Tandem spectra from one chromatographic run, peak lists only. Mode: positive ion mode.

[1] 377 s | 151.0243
masses: [151.024, 81.070, 109.101, 109.065, 105.070, 95.086, 107.086, 123.117, 67.055, 123.080]
heights: [999, 824, 733, 607, 602, 441, 440, 420, 327, 291]

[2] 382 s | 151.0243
masses: [151.025, 81.070, 123.081, 109.065, 105.070, 107.086, 123.117, 95.086, 109.102, 128.019]
heights: [999, 615, 609, 580, 551, 521, 514, 474, 402, 387]

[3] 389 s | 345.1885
masses: [345.190, 273.167, 299.102, 271.107, 215.083, 283.107, 224.987, 281.127, 50.896, 160.978]
heights: [999, 892, 259, 188, 154, 127, 95, 76, 61, 57]

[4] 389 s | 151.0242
masses: [151.024, 105.070, 93.070, 109.065, 95.086, 81.070, 128.020, 109.102, 67.055, 117.967]
heights: [999, 769, 650, 623, 533, 513, 406, 394, 357, 312]

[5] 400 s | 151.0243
masses: [151.024, 81.071, 105.070, 93.070, 95.086, 109.065, 79.055, 128.019, 109.102, 53.909]
heights: [999, 839, 621, 556, 539, 532, 446, 443, 405, 297]

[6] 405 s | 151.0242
masses: [151.024, 109.065, 123.081, 81.070, 109.102, 93.071, 95.086, 105.070, 133.102, 123.117]
heights: [999, 804, 730, 714, 630, 603, 553, 545, 470, 460]

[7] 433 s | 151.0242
masses: [151.024, 81.070, 93.070, 107.085, 133.102, 109.065, 105.070, 109.102, 123.117, 128.020]
heights: [999, 805, 759, 703, 692, 683, 573, 539, 477, 416]

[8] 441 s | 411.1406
masses: [411.141, 72.045, 104.017, 205.123, 120.012, 274.145, 303.332, 151.984, 117.879, 135.989]
heights: [999, 130, 110, 98, 63, 61, 58, 48, 44, 40]

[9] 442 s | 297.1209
masses: [283.031, 279.110, 266.998, 297.122, 281.054, 91.058, 73.048]
heights: [999, 300, 267, 233, 210, 207, 148]

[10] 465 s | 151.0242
masses: [151.025, 95.086, 81.070, 123.081, 109.102, 109.065, 105.070, 67.055, 107.086, 123.117]
heights: [999, 767, 698, 670, 604, 566, 517, 481, 458, 402]

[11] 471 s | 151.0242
masses: [151.024, 95.086, 81.070, 105.070, 109.065, 107.086, 123.081, 123.117, 100.024, 109.101]
heights: [999, 673, 552, 449, 439, 439, 387, 380, 269, 253]

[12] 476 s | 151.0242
masses: [151.024, 81.070, 109.065, 95.086, 123.117, 105.070, 123.081, 67.055, 128.019, 109.101]
heights: [999, 801, 786, 628, 483, 480, 456, 450, 428, 411]

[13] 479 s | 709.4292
masses: [709.428, 399.213, 217.000, 455.284]
heights: [999, 152, 60, 52]

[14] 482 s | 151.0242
masses: [151.024, 109.065, 95.086, 81.070, 123.081, 93.070, 67.055, 109.101, 100.025, 107.086]
heights: [999, 504, 374, 367, 350, 309, 287, 260, 214, 214]

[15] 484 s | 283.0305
masses: [268.978, 266.999, 224.204, 215.066, 133.030]
heights: [999, 117, 40, 28, 25]

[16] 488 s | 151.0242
masses: [109.065, 81.070, 123.080, 151.024, 95.086, 93.070, 109.101, 105.070, 123.117, 133.101]
heights: [999, 960, 786, 780, 674, 621, 551, 526, 494, 455]

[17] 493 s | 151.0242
masses: [151.024, 81.070, 95.086, 109.101, 105.070, 109.065, 123.081, 123.117, 95.049, 128.020]
heights: [999, 596, 537, 518, 433, 377, 372, 326, 317, 312]

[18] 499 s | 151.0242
masses: [151.024, 81.070, 109.065, 105.070, 123.117, 123.080, 95.086, 128.018, 133.101, 107.085]
heights: [999, 694, 650, 464, 454, 441, 424, 345, 305, 301]

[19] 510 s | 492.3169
masses: [74.097, 57.071, 303.326, 202.814]
heights: [999, 114, 99, 50]

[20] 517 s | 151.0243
masses: [109.065, 151.025, 95.086, 107.086, 81.071, 105.070, 93.071, 128.020, 123.117, 123.081]
heights: [999, 984, 894, 876, 811, 775, 749, 689, 591, 544]

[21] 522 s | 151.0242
masses: [151.024, 81.070, 107.086, 128.019, 95.086, 123.117, 109.065, 105.070, 93.070, 109.102]
heights: [999, 817, 575, 568, 497, 488, 479, 471, 442, 437]

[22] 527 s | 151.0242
masses: [151.024, 81.070, 95.086, 109.101, 123.116, 93.070, 105.071, 109.065, 123.081, 67.055]
heights: [999, 848, 712, 613, 521, 450, 433, 423, 343, 338]

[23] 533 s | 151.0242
masses: [81.070, 123.117, 151.024, 109.065, 105.070, 95.086, 93.071, 67.055, 107.086, 109.101]
heights: [999, 774, 747, 720, 703, 675, 631, 564, 560, 557]

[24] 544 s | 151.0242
masses: [151.024, 81.070, 95.086, 109.065, 107.086, 123.117, 109.101, 128.019, 56.965, 67.055]
heights: [999, 909, 761, 709, 570, 538, 524, 482, 446, 394]

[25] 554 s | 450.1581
masses: [450.158, 248.037, 332.131, 274.017, 350.142, 351.040, 278.047, 288.031, 352.049, 334.037]
heights: [999, 747, 619, 534, 161, 137, 128, 113, 104, 100]

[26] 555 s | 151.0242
masses: [95.086, 151.024, 81.070, 95.049, 67.055, 128.019, 109.101, 93.070, 105.070, 133.101]
heights: [999, 802, 760, 605, 546, 546, 494, 472, 461, 448]

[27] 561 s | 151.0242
masses: [95.086, 151.024, 81.070, 105.070, 109.065, 123.117, 109.101, 128.019, 133.101, 107.086]
heights: [999, 995, 731, 668, 651, 556, 525, 441, 419, 413]

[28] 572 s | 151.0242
masses: [151.024, 81.070, 128.019, 109.102, 109.065, 123.117, 95.086, 105.070, 93.070, 107.086]
heights: [999, 851, 722, 653, 627, 614, 582, 565, 505, 406]

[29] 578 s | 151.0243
masses: [95.086, 151.024, 107.086, 128.019, 81.071, 109.065, 123.081, 105.070, 109.102, 123.117]
heights: [999, 824, 664, 661, 646, 611, 604, 552, 542, 456]

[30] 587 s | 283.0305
masses: [268.978, 266.999, 219.896, 71.251, 62.137, 176.482]
heights: [999, 170, 85, 44, 40, 38]

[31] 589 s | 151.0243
masses: [151.024, 109.065, 95.086, 81.070, 109.102, 128.020, 67.055, 123.081, 121.023, 93.070]
heights: [999, 797, 665, 658, 610, 542, 477, 460, 434, 408]

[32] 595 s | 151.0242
masses: [151.024, 109.065, 123.080, 95.086, 81.070, 105.070, 95.050, 123.117, 86.111, 67.055]
heights: [999, 782, 720, 717, 702, 504, 502, 385, 368, 341]

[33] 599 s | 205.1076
masses: [171.014, 155.019, 197.066, 153.003, 121.065, 137.009, 179.055, 181.071, 187.111]
heights: [999, 227, 212, 185, 59, 43, 31, 24, 23]

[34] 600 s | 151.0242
masses: [81.070, 151.024, 109.101, 123.081, 128.020, 107.086, 133.101, 105.070, 109.065, 95.086]
heights: [999, 971, 768, 728, 713, 669, 637, 622, 591, 572]

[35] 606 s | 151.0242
masses: [81.070, 95.086, 105.070, 109.065, 123.117, 128.020, 109.102, 133.101, 151.024, 123.080]
heights: [999, 752, 649, 594, 570, 536, 503, 446, 420, 387]

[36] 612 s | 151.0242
masses: [151.024, 81.070, 109.065, 105.070, 123.080, 95.086, 107.086, 128.019, 123.117, 109.101]
heights: [999, 972, 954, 582, 548, 541, 521, 445, 439, 396]

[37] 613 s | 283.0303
masses: [268.977, 266.999, 219.898, 107.113, 72.082, 221.053, 269.229]
heights: [999, 148, 101, 44, 40, 37, 35]

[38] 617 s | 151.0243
masses: [151.024, 81.070, 93.070, 109.065, 95.086, 123.116, 95.049, 123.081, 107.086, 128.019]
heights: [999, 655, 515, 501, 473, 419, 388, 365, 361, 270]

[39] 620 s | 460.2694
masses: [74.097, 57.071, 303.332, 105.070]
heights: [999, 105, 73, 71]

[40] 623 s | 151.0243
masses: [151.025, 128.020, 81.071, 93.070, 109.066, 95.086, 67.055, 105.071, 123.081, 133.101]
heights: [999, 670, 655, 572, 566, 478, 442, 436, 431, 354]

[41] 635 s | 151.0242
masses: [151.024, 81.070, 109.065, 123.081, 128.019, 95.086, 105.070, 109.102, 123.117, 93.070]
heights: [999, 985, 640, 620, 610, 564, 523, 489, 446, 431]

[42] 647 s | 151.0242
masses: [151.024, 95.086, 123.117, 109.065, 123.081, 109.102, 81.070, 128.019, 100.025, 67.055]
heights: [999, 817, 801, 692, 621, 598, 585, 561, 540, 396]

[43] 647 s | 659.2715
masses: [269.128, 218.842, 339.097, 399.118, 241.096, 241.133, 267.077, 303.314, 71.940, 503.904]
heights: [999, 198, 186, 115, 76, 73, 62, 59, 48, 47]

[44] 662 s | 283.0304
masses: [268.978, 266.999, 89.061, 143.979]
heights: [999, 107, 59, 47]

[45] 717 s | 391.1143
masses: [187.983, 391.114, 304.082, 345.108, 287.121, 248.019, 204.139, 313.137, 58.996, 217.044]
heights: [999, 391, 365, 145, 132, 106, 105, 66, 62, 38]

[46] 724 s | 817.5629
masses: [539.265, 817.560, 538.255, 74.097, 451.210, 495.274, 224.237, 465.230, 466.229, 336.824]
heights: [999, 303, 282, 114, 98, 88, 87, 82, 70, 61]

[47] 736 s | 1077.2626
masses: [1077.262, 91.058, 299.061, 688.490, 225.866, 231.075]
heights: [999, 178, 75, 69, 64, 62]

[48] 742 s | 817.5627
masses: [539.265, 538.259, 817.558, 451.212, 465.226, 74.097, 495.276, 466.237, 91.058, 59.917]
heights: [999, 333, 302, 103, 83, 73, 49, 46, 45, 39]

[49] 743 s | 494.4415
masses: [74.097, 57.070, 303.327, 224.076]
heights: [999, 118, 102, 40]

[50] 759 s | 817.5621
masses: [539.265, 817.562, 538.258, 451.209, 465.227, 74.097, 466.233, 510.224, 495.274, 59.917]
heights: [999, 346, 308, 111, 90, 64, 51, 48, 46, 41]

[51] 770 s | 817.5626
masses: [539.265, 817.562, 538.258, 451.210, 465.229, 74.097, 495.274, 477.265, 466.236, 59.917]
heights: [999, 307, 293, 129, 124, 71, 69, 51, 48, 42]

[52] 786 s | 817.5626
masses: [539.265, 817.564, 538.258, 465.228, 451.213, 303.327, 495.274, 74.097, 477.264, 510.224]
heights: [999, 300, 296, 128, 106, 86, 60, 57, 47, 43]

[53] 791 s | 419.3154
masses: [71.086, 149.023, 85.102, 57.071]
heights: [999, 819, 450, 435]

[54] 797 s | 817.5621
masses: [539.265, 538.257, 817.561, 451.212, 465.227, 74.097, 495.273, 591.492, 437.197, 466.234]
heights: [999, 312, 295, 120, 109, 59, 51, 49, 47, 47]

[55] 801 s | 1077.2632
masses: [1077.266, 303.312, 91.058, 357.064, 437.382]
heights: [999, 140, 121, 71, 62]

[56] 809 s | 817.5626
masses: [539.265, 538.258, 817.561, 465.228, 451.213, 74.097, 495.275, 466.237, 477.260, 437.202]
heights: [999, 320, 303, 105, 102, 70, 69, 57, 47, 41]

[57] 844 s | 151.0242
masses: [95.086, 151.025, 109.065, 128.019, 100.024, 81.070, 123.045, 105.070, 91.054]
heights: [999, 894, 842, 709, 609, 599, 407, 399, 346]

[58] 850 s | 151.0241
masses: [151.024, 128.019, 81.070, 109.065, 95.086, 123.080, 100.025, 81.033]
heights: [999, 948, 772, 740, 552, 415, 383, 376]

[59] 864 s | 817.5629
masses: [539.266, 817.562, 538.257, 465.230, 451.215, 217.076, 74.097, 495.273, 466.236, 59.917]
heights: [999, 367, 332, 133, 114, 106, 91, 75, 50, 44]

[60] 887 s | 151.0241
masses: [128.019, 95.086, 151.023, 109.065, 100.024, 81.070, 68.983, 123.081]
heights: [999, 986, 891, 820, 801, 587, 561, 455]

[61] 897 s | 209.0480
masses: [209.046, 80.878]
heights: [999, 499]

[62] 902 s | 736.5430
masses: [74.097, 57.071, 495.266, 439.203, 383.140, 303.335, 551.325, 607.386]
heights: [999, 117, 101, 70, 54, 49, 46, 31]

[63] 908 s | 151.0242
masses: [151.024, 128.020, 109.065, 95.086, 105.071, 123.080, 109.101, 79.068]
heights: [999, 930, 863, 784, 608, 578, 450, 397]

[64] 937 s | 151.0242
masses: [128.020, 87.092, 151.025, 146.031, 95.086, 70.066, 149.013, 123.081, 109.066, 123.964]
heights: [999, 919, 602, 493, 486, 333, 324, 307, 298, 276]

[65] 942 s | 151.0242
masses: [151.025, 128.019, 87.092, 95.086, 109.065, 123.080, 100.025, 56.074, 81.070, 136.001]
heights: [999, 839, 638, 578, 419, 391, 348, 334, 310, 302]

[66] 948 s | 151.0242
masses: [151.024, 128.019, 109.065, 95.086, 100.025, 87.092, 142.870, 105.070, 105.004, 109.902]
heights: [999, 489, 325, 311, 304, 269, 230, 227, 226, 226]

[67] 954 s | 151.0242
masses: [151.025, 128.020, 117.967, 81.071, 95.086, 100.025, 81.946, 118.035]
heights: [999, 626, 471, 391, 352, 337, 289, 223]

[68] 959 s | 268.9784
masses: [268.977, 220.268, 220.245, 266.995, 91.058, 69.071, 57.070]
heights: [999, 58, 54, 43, 29, 28, 27]

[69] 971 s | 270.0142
masses: [224.215, 92.020, 85.108]
heights: [999, 952, 837]

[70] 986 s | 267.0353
masses: [91.058, 73.047, 229.002, 252.983, 265.019, 267.035, 227.022, 247.012, 251.005, 220.970]
heights: [999, 956, 360, 309, 210, 199, 101, 89, 84, 70]

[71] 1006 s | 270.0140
masses: [73.048, 267.999, 101.927, 91.057]
heights: [999, 897, 852, 784]

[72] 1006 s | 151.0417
masses: [95.086, 151.039, 81.070, 93.055, 73.048, 109.065, 67.055, 123.080, 109.101, 105.070]
heights: [999, 567, 532, 416, 409, 402, 387, 385, 368, 353]

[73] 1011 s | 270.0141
masses: [224.213, 73.047, 255.960]
heights: [999, 943, 855]

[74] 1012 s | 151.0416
masses: [95.086, 151.041, 109.101, 81.070, 123.080, 109.065, 93.055, 91.058, 73.047, 93.037]
heights: [999, 982, 841, 602, 549, 503, 437, 421, 372, 365]

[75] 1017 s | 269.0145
masses: [73.047, 91.058, 266.995, 254.958, 230.999, 93.054, 75.044, 228.999, 220.211, 92.057]
heights: [999, 957, 684, 433, 415, 255, 238, 214, 180, 146]

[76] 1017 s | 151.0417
masses: [151.042, 95.086, 81.070, 75.044, 109.101, 109.065, 123.081, 93.055, 73.047, 53.950]
heights: [999, 804, 714, 452, 439, 409, 329, 321, 260, 243]

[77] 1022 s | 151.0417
masses: [151.041, 95.086, 81.070, 109.065, 109.101, 93.055, 75.026, 73.047, 77.023, 91.058]
heights: [999, 721, 714, 653, 468, 433, 430, 379, 368, 366]

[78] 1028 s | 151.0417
masses: [151.042, 95.086, 81.071, 91.058, 95.034, 93.037, 93.055, 109.065, 105.070, 75.045]
heights: [999, 799, 656, 570, 537, 533, 531, 526, 450, 427]

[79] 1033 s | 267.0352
masses: [91.058, 73.047, 229.001, 252.983, 265.019, 267.034, 227.022, 251.004, 225.043, 240.947]
heights: [999, 942, 377, 253, 232, 187, 107, 83, 66, 62]

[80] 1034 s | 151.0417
masses: [151.042, 93.055, 95.086, 81.071, 67.055, 75.027, 109.102, 109.065, 123.081, 105.070]
heights: [999, 675, 652, 548, 527, 384, 383, 371, 362, 318]

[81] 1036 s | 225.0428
masses: [225.043, 91.058, 211.009, 73.047, 93.054, 209.011, 209.030, 207.032, 75.044]
heights: [999, 33, 29, 20, 20, 18, 18, 15, 10]

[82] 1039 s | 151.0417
masses: [151.042, 95.086, 81.071, 109.065, 73.047, 109.102, 93.055, 75.044, 105.070, 91.058]
heights: [999, 590, 561, 488, 448, 409, 407, 319, 270, 268]

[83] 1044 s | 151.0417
masses: [151.042, 95.086, 91.058, 73.048, 93.055, 81.071, 75.044, 109.065, 109.102, 123.081]
heights: [999, 673, 488, 371, 355, 342, 341, 332, 320, 252]

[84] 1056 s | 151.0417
masses: [151.041, 95.086, 91.058, 81.070, 93.055, 109.101, 109.065, 75.044, 95.049, 73.047]
heights: [999, 508, 429, 387, 359, 293, 281, 263, 262, 194]

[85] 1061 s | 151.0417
masses: [151.042, 95.086, 91.058, 109.101, 73.047, 81.070, 109.065, 93.055, 105.070, 93.037]
heights: [999, 937, 813, 778, 706, 639, 538, 428, 388, 388]

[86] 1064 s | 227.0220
masses: [221.314, 86.097, 91.770, 83.317, 96.500, 69.070, 124.225]
heights: [999, 563, 518, 513, 509, 470, 429]

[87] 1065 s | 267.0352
masses: [91.058, 73.047, 229.002, 252.983, 267.035, 265.020, 227.022, 251.004, 247.013, 225.043]
heights: [999, 909, 354, 281, 227, 215, 107, 77, 67, 64]

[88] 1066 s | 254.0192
masses: [73.047, 91.058, 230.002, 229.003, 74.047, 252.006, 92.057, 226.045, 228.025, 224.210]
heights: [999, 867, 560, 343, 334, 265, 241, 202, 199, 176]

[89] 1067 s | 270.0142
masses: [267.998, 73.047, 91.057, 255.959, 75.044, 93.054, 224.958, 58.976]
heights: [999, 923, 816, 690, 561, 554, 492, 442]

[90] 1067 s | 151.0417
masses: [151.042, 95.086, 109.101, 75.044, 81.070, 73.047, 93.054, 91.058, 95.034, 109.065]
heights: [999, 754, 673, 619, 600, 526, 509, 468, 353, 342]

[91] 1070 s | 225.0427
masses: [225.042, 91.057, 211.010, 73.047, 207.032, 209.011, 209.031, 93.055, 75.044, 95.086]
heights: [999, 26, 23, 19, 16, 15, 15, 15, 10, 8]

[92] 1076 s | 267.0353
masses: [73.047, 91.058, 229.001, 252.983, 267.035, 265.020, 227.022, 247.012, 211.027, 240.947]
heights: [999, 996, 415, 281, 245, 234, 125, 73, 70, 65]

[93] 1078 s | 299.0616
masses: [285.029, 220.185, 269.000, 91.058, 73.047, 246.725, 126.971]
heights: [999, 361, 313, 288, 240, 159, 156]

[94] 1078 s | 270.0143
masses: [91.057, 255.960, 73.047, 267.997, 224.961, 83.879, 141.951, 201.883]
heights: [999, 936, 872, 804, 554, 521, 462, 434]

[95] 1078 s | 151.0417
masses: [151.042, 95.086, 93.055, 109.102, 75.044, 91.058, 81.070, 73.048, 109.065, 67.055]
heights: [999, 511, 412, 388, 383, 299, 291, 261, 258, 237]

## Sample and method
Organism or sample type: Stanieria cyanosphaera SAG 33.87
Instrument: Q Exactive HF
Material: culture supernatant (SPE)
Extract: solid-phase extraction of supernatant
Method: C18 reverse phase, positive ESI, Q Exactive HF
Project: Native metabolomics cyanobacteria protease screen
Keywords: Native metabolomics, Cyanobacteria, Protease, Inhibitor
